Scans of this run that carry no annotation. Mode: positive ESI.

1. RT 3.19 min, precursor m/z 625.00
Product m/z = 112.112, 283.239, 352.198, 100.112, 140.144, 172.133, 251.151, 83.086, 113.115, 393.247, 233.140, 184.133, 177.098, 109.072, 114.092, 120.080, 151.062, 284.241
Int. = 100, 20, 14, 13, 12, 12, 10, 8, 8, 6, 6, 6, 6, 6, 6, 5, 5, 3

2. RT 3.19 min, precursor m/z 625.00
Product m/z = 112.112, 283.238, 352.198, 100.112, 172.133, 140.144, 251.150, 83.086, 113.115, 233.140, 184.134, 109.073, 151.061, 177.098, 114.092, 120.080, 353.201, 284.241
Int. = 100, 21, 19, 14, 13, 13, 12, 8, 8, 7, 7, 6, 6, 5, 5, 4, 4, 4

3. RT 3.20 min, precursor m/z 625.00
Product m/z = 112.112, 352.198, 283.238, 251.151, 100.112, 140.144, 172.133, 233.140, 109.073, 151.062, 83.086, 113.116, 177.098, 184.133, 353.201, 114.092, 234.146, 193.133
Int. = 100, 31, 20, 20, 14, 12, 12, 12, 10, 9, 9, 8, 6, 6, 6, 5, 5, 5

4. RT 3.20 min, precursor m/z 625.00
Product m/z = 112.112, 352.198, 251.150, 283.238, 233.140, 109.073, 100.112, 151.062, 140.144, 172.133, 177.098, 83.086, 353.202, 113.115, 234.146, 193.134, 114.092, 120.081
Int. = 100, 45, 29, 18, 17, 16, 14, 14, 11, 11, 9, 9, 8, 8, 8, 7, 7, 6

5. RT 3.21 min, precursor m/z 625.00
Product m/z = 112.112, 352.198, 251.150, 233.140, 109.074, 151.062, 177.098, 283.238, 100.112, 275.147, 114.092, 120.081, 234.146, 353.201, 193.133, 127.087, 470.370, 83.086
Int. = 100, 52, 35, 21, 21, 16, 14, 14, 13, 12, 12, 10, 10, 10, 9, 9, 9, 9

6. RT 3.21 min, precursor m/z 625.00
Product m/z = 112.112, 352.198, 251.150, 275.147, 109.074, 114.092, 470.370, 177.098, 233.140, 151.062, 120.080, 100.112, 91.054, 160.073, 234.148, 393.246, 83.086, 425.143
Int. = 100, 46, 32, 22, 22, 21, 20, 20, 18, 15, 14, 14, 12, 11, 10, 10, 10, 10

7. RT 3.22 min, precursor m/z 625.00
Product m/z = 112.112, 275.147, 177.098, 352.198, 470.369, 114.091, 251.150, 109.074, 91.054, 120.080, 276.195, 160.073, 380.214, 425.142, 393.246, 127.041, 100.112, 233.140
Int. = 100, 32, 32, 32, 28, 27, 22, 20, 19, 18, 18, 15, 15, 14, 14, 14, 13, 13

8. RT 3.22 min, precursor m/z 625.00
Product m/z = 112.112, 275.147, 177.098, 114.092, 470.370, 276.196, 91.054, 160.073, 380.215, 120.081, 393.246, 425.142, 109.073, 352.197, 169.077, 242.174, 417.235, 115.054
Int. = 100, 43, 37, 36, 30, 28, 22, 20, 20, 18, 17, 17, 16, 16, 14, 13, 13, 13

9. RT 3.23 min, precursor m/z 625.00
Product m/z = 112.112, 275.146, 276.196, 177.098, 114.092, 470.369, 160.073, 425.142, 393.245, 91.054, 120.080, 380.214, 136.077, 147.080, 128.067, 169.077, 176.107, 215.113
Int. = 100, 51, 44, 41, 40, 29, 21, 21, 20, 20, 20, 19, 14, 14, 14, 14, 14, 13

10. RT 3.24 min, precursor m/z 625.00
Product m/z = 112.112, 276.196, 275.147, 177.098, 114.092, 425.143, 470.370, 393.245, 160.073, 120.080, 91.054, 169.077, 176.108, 147.080, 380.216, 128.068, 242.174, 133.061
Int. = 100, 58, 55, 44, 41, 28, 27, 23, 22, 21, 20, 17, 16, 15, 14, 14, 14, 14

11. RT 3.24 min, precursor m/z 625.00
Product m/z = 112.112, 276.196, 275.147, 177.098, 114.092, 393.246, 425.142, 511.142, 470.369, 160.073, 91.054, 258.185, 120.080, 147.080, 176.107, 169.078, 215.113, 145.060
Int. = 100, 74, 49, 41, 34, 28, 26, 25, 23, 21, 20, 19, 19, 18, 18, 16, 15, 14

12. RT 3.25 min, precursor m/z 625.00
Product m/z = 112.112, 276.196, 275.147, 177.098, 393.246, 114.092, 425.141, 511.142, 176.108, 258.184, 120.080, 380.216, 147.081, 277.199, 160.072, 91.054, 470.369, 215.113
Int. = 100, 91, 45, 40, 32, 31, 26, 26, 22, 20, 20, 19, 19, 18, 18, 17, 17, 16

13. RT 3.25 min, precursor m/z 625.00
Product m/z = 112.112, 276.196, 275.147, 393.245, 177.098, 114.092, 425.142, 380.216, 176.108, 258.185, 147.080, 277.199, 160.073, 511.143, 470.370, 120.081, 184.074, 91.055
Int. = 100, 99, 48, 37, 35, 28, 27, 23, 22, 21, 20, 19, 18, 18, 18, 17, 17, 17

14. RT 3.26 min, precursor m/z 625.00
Product m/z = 276.196, 112.112, 275.147, 393.246, 177.098, 425.142, 114.092, 470.370, 176.107, 258.185, 184.074, 147.081, 277.199, 380.215, 406.243, 120.081, 160.073, 91.054
Int. = 100, 94, 51, 38, 33, 30, 25, 23, 22, 22, 22, 21, 20, 19, 19, 16, 16, 16

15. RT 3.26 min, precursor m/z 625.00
Product m/z = 276.196, 112.112, 275.146, 425.142, 393.246, 177.098, 114.092, 176.107, 470.370, 258.185, 147.080, 184.074, 277.198, 406.243, 169.077, 175.118, 133.062, 91.054
Int. = 100, 87, 49, 44, 37, 30, 24, 23, 23, 22, 21, 20, 20, 18, 16, 16, 15, 15

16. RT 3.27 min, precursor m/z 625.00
Product m/z = 276.196, 112.112, 425.141, 393.246, 275.147, 177.099, 114.092, 176.107, 258.184, 277.198, 470.370, 169.078, 147.080, 141.066, 91.054, 175.119, 160.073, 120.080
Int. = 100, 86, 65, 40, 40, 30, 24, 23, 21, 20, 20, 19, 19, 17, 16, 16, 16, 16

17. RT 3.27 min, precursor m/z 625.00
Product m/z = 276.196, 112.112, 425.142, 393.246, 177.098, 275.146, 176.107, 258.184, 114.092, 147.081, 277.198, 160.073, 141.066, 91.054, 133.061, 169.077, 120.080, 166.086
Int. = 100, 75, 70, 54, 30, 26, 22, 20, 20, 20, 20, 15, 15, 15, 15, 14, 13, 13

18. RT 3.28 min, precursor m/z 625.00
Product m/z = 276.196, 393.247, 112.112, 425.141, 177.098, 176.107, 258.185, 277.198, 394.249, 147.080, 275.147, 160.072, 114.091, 210.149, 166.087, 120.080, 91.054, 133.062
Int. = 100, 90, 73, 52, 31, 21, 21, 20, 19, 19, 17, 16, 16, 16, 15, 14, 14, 13

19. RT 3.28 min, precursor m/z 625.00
Product m/z = 393.247, 276.196, 112.112, 177.098, 425.142, 394.249, 176.107, 258.185, 210.149, 277.199, 147.080, 160.073, 387.223, 114.092, 363.163, 120.080, 166.086, 91.054
Int. = 100, 88, 58, 29, 27, 21, 19, 19, 18, 16, 16, 15, 14, 14, 13, 12, 11, 11

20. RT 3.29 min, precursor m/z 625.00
Product m/z = 393.247, 276.196, 112.112, 177.098, 394.249, 258.185, 176.107, 147.080, 277.198, 210.149, 160.073, 363.163, 387.223, 425.142, 114.092, 120.080, 280.191, 166.087
Int. = 100, 99, 64, 28, 22, 21, 20, 19, 18, 18, 17, 16, 14, 14, 14, 14, 12, 12

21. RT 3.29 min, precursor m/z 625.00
Product m/z = 276.196, 393.247, 112.112, 177.098, 176.107, 258.185, 277.199, 363.163, 147.080, 394.248, 280.191, 114.092, 120.081, 160.073, 210.149, 166.087, 91.055, 387.223
Int. = 100, 64, 63, 27, 22, 20, 19, 18, 17, 15, 14, 14, 14, 13, 12, 11, 11, 11

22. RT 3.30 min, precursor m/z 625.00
Product m/z = 276.196, 112.112, 393.247, 177.099, 363.163, 176.107, 258.185, 280.192, 277.200, 147.081, 120.080, 114.092, 160.074, 166.087, 470.370, 191.166, 91.054, 215.113
Int. = 100, 66, 37, 25, 24, 22, 22, 19, 19, 18, 16, 14, 13, 12, 12, 12, 12, 11

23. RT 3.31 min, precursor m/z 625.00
Product m/z = 276.196, 112.112, 363.163, 177.098, 470.370, 280.191, 258.185, 277.199, 176.107, 147.080, 393.246, 120.080, 191.166, 114.092, 349.184, 91.054, 160.072, 166.088
Int. = 100, 70, 25, 24, 23, 22, 21, 21, 20, 19, 17, 16, 15, 14, 14, 14, 13, 11

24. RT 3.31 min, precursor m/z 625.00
Product m/z = 276.196, 112.112, 470.370, 363.163, 177.098, 176.108, 280.191, 258.185, 277.199, 349.185, 147.080, 191.166, 120.081, 114.091, 91.054, 160.073, 215.114, 166.088
Int. = 100, 65, 31, 25, 23, 23, 22, 21, 19, 19, 17, 15, 14, 14, 13, 11, 10, 9

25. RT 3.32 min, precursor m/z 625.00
Product m/z = 276.196, 112.112, 470.369, 349.184, 258.185, 176.108, 363.164, 277.199, 177.098, 147.080, 120.081, 280.191, 114.091, 191.166, 91.054, 160.073, 215.114, 471.372
Int. = 100, 47, 25, 23, 23, 21, 19, 18, 17, 16, 14, 14, 10, 10, 9, 8, 7, 7

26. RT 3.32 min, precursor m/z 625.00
Product m/z = 276.196, 112.112, 258.185, 349.184, 176.107, 277.199, 147.080, 470.370, 363.163, 177.100, 120.081, 280.191, 114.092, 160.073, 191.166, 91.055, 195.078, 107.050
Int. = 100, 29, 23, 22, 21, 19, 15, 14, 14, 12, 10, 7, 7, 5, 5, 5, 5, 5

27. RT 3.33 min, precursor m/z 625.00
Product m/z = 276.196, 349.184, 258.185, 277.199, 176.107, 112.112, 147.080, 363.163, 177.100, 470.370, 120.081, 294.181, 114.092, 195.077, 259.188, 107.050, 350.188, 160.073
Int. = 100, 24, 23, 21, 21, 21, 14, 11, 9, 8, 7, 5, 5, 5, 4, 4, 4, 4

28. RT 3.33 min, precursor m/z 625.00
Product m/z = 276.196, 349.184, 258.186, 112.112, 176.107, 277.199, 147.081, 363.163, 177.100, 294.182, 195.077, 350.188, 120.080, 470.370, 114.092, 160.073, 259.188, 215.115
Int. = 100, 37, 22, 21, 20, 20, 14, 10, 10, 7, 6, 6, 6, 6, 6, 5, 4, 4

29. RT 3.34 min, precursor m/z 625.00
Product m/z = 276.196, 349.184, 112.113, 258.185, 176.107, 277.199, 147.081, 177.100, 363.163, 350.187, 294.182, 114.092, 195.078, 120.080, 387.224, 406.244, 160.072, 215.114
Int. = 100, 69, 30, 20, 19, 19, 14, 13, 12, 11, 9, 8, 7, 7, 7, 7, 6, 5

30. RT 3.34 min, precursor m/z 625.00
Product m/z = 349.184, 276.196, 112.112, 177.099, 350.187, 176.107, 258.185, 277.199, 363.162, 147.080, 387.224, 114.092, 160.073, 406.243, 120.081, 294.181, 195.078, 365.157
Int. = 100, 60, 34, 16, 15, 13, 12, 11, 11, 10, 10, 8, 8, 8, 7, 7, 6, 6

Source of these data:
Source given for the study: cover crops
Material: root exudate
Method: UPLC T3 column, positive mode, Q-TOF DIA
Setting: hydroponic
Project: CoverCrop RootExudates LCMS/MS DIA
MassIVE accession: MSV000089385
